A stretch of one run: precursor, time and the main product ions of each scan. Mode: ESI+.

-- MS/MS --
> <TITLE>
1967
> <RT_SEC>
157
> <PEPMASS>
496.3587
mz,I
478.3447,2
313.2881,1
268.1117,18
184.0775,100
136.0655,93
104.1080,2
86.0963,2

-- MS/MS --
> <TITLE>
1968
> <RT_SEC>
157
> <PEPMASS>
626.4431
mz,I
626.4421,100
608.4442,23
510.3372,5
496.3508,5
258.1250,5
184.0794,73
104.1094,62
103.1266,3
86.1054,3
60.0839,3

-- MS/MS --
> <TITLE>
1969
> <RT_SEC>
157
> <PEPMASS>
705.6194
mz,I
705.6192,22
185.0837,2
184.0794,100
86.0989,1

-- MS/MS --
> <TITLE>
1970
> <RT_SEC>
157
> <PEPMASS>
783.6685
mz,I
725.5815,6
705.6230,46
666.5082,1
642.5133,1
262.0641,2
186.0927,1
185.0875,2
184.0794,100
124.9986,1
86.1002,1

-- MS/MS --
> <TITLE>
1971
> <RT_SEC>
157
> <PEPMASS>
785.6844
mz,I
785.6770,45
783.6103,6
767.6649,2
727.5931,7
725.5929,6
262.0664,1
185.0856,2
184.0794,100
125.0033,1
86.0976,1

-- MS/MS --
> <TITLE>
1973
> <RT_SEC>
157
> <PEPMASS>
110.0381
mz,I
93.0459,100
83.0681,100
81.0439,100
67.0449,86
65.0383,100
56.0535,100
55.0323,100
49.9449,86
44.0132,86
41.0181,86

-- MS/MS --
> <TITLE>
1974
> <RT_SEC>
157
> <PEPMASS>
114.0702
mz,I
114.0722,2
86.0728,1
44.0505,100
43.0305,11

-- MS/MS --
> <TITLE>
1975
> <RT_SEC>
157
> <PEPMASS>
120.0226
mz,I
114.0676,50
102.0945,50
77.0151,50
65.0145,50
58.0672,50
57.0363,25
56.0503,25
53.0150,25
44.0505,100
43.0323,25

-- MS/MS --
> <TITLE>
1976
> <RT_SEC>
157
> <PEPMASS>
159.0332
mz,I
132.0868,50
131.0712,50
130.0723,100
118.0646,50
104.0549,25
103.0481,25
98.9748,25
95.0727,25
81.0465,25
76.9337,25

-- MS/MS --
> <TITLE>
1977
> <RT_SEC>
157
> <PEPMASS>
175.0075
mz,I
132.0480,88
130.0675,100
128.0559,18
104.0607,9
103.0538,9
98.9762,9
81.0465,9
77.0398,18
44.0505,18
40.0447,18

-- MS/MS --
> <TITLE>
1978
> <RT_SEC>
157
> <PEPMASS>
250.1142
mz,I
114.0692,100
86.0741,4
44.0505,6

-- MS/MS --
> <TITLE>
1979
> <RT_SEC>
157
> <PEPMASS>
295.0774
mz,I
159.0325,100
114.0692,83
86.0728,5
44.0505,1

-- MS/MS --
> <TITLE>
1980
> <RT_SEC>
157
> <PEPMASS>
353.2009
mz,I
308.1749,6
275.2158,34
249.1945,6
181.0204,30
159.0289,100
137.0344,6
120.9236,6
116.8720,6
101.0662,6
80.9491,17

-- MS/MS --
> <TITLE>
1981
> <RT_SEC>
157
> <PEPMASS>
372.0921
mz,I
313.2483,3
193.0018,2
191.0232,8
144.1020,2
137.0689,3
136.0655,100
85.0303,40
71.0880,1
69.0365,1
60.0828,2

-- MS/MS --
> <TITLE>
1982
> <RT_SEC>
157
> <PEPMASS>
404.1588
mz,I
268.1140,21
136.0671,100

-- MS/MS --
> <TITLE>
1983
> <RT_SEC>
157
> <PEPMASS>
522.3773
mz,I
522.3797,3
504.3670,2
268.1140,23
184.0813,100
136.0655,70
86.0989,1

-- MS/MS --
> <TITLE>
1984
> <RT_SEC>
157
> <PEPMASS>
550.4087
mz,I
550.4017,60
532.4073,6
522.3829,8
504.3670,6
339.2908,3
184.0775,100
125.0065,3
104.1094,55
86.1015,3
60.0828,3

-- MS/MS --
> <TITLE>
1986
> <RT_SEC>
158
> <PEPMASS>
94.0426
mz,I
94.0395,33
86.9001,33
70.1031,33
67.0346,100
66.8942,33
44.9496,29
42.9687,29
42.0342,29
41.0415,29
40.0189,29

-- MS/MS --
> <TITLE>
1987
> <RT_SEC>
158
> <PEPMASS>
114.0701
mz,I
114.0691,2
44.0505,100
43.0295,11
42.0342,1

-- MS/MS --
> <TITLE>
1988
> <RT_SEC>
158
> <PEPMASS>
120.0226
mz,I
114.0706,27
92.0279,27
86.0728,27
65.0043,14
59.0761,14
58.0651,14
56.0545,14
45.0203,14
44.0505,100
40.0527,14

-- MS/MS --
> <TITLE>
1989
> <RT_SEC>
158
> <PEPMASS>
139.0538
mz,I
139.0571,100
121.0456,70
119.0393,32
112.0414,66
111.0410,18
96.0425,18
94.0449,18
83.0475,18
82.0414,14
55.0302,27

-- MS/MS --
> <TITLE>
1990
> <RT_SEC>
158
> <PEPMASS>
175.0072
mz,I
139.0504,31
132.0448,78
130.0691,100
111.0425,10
104.0549,21
103.0538,21
98.1223,10
79.9168,10
77.0397,31
44.0505,10

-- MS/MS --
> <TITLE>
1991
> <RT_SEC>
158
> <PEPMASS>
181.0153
mz,I
134.0679,14
130.0707,14
125.1070,14
124.1171,14
98.9790,100
94.0695,7
71.9532,7
56.9694,7
54.9874,28
45.0457,14

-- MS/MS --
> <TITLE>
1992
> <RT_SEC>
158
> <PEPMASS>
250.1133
mz,I
114.0691,100
86.0741,4
44.0505,9

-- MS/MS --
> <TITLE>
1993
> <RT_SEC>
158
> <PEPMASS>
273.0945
mz,I
137.0508,100
114.0706,3

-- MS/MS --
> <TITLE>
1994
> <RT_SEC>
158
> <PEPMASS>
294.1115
mz,I
137.0508,100
136.0670,9
110.0348,1

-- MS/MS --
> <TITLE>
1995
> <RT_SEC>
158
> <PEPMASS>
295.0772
mz,I
159.0324,100

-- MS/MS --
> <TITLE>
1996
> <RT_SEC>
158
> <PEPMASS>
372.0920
mz,I
313.2456,7
191.0309,4
165.0087,2
159.0324,10
144.1070,4
136.0654,100
85.0303,68
71.0844,2
69.0376,2
60.0827,5

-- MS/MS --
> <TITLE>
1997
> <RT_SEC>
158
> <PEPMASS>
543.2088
mz,I
543.2078,6
408.1434,74
407.1645,5
390.1386,13
372.3257,6
350.1397,5
276.1047,5
137.0705,3
136.0670,100
85.0316,6

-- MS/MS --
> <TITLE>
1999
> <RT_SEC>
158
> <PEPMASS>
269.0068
mz,I
137.0689,100
136.0670,94
73.0301,1
57.0362,1

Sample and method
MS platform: ABI Sciex 6600 TripleTOF
Run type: pooled QC
Sample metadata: treatment: quality control; chromatography: Reversed phase; ACQUITY UPLC BEH Amide (100 x 2.1mm,1.7um); sample source: MCF-7 cell; material: Breast cancer cells
Title: Untargeted metabolomic profile in control and YEATS4 knockdown MCF-7 cells
Accession: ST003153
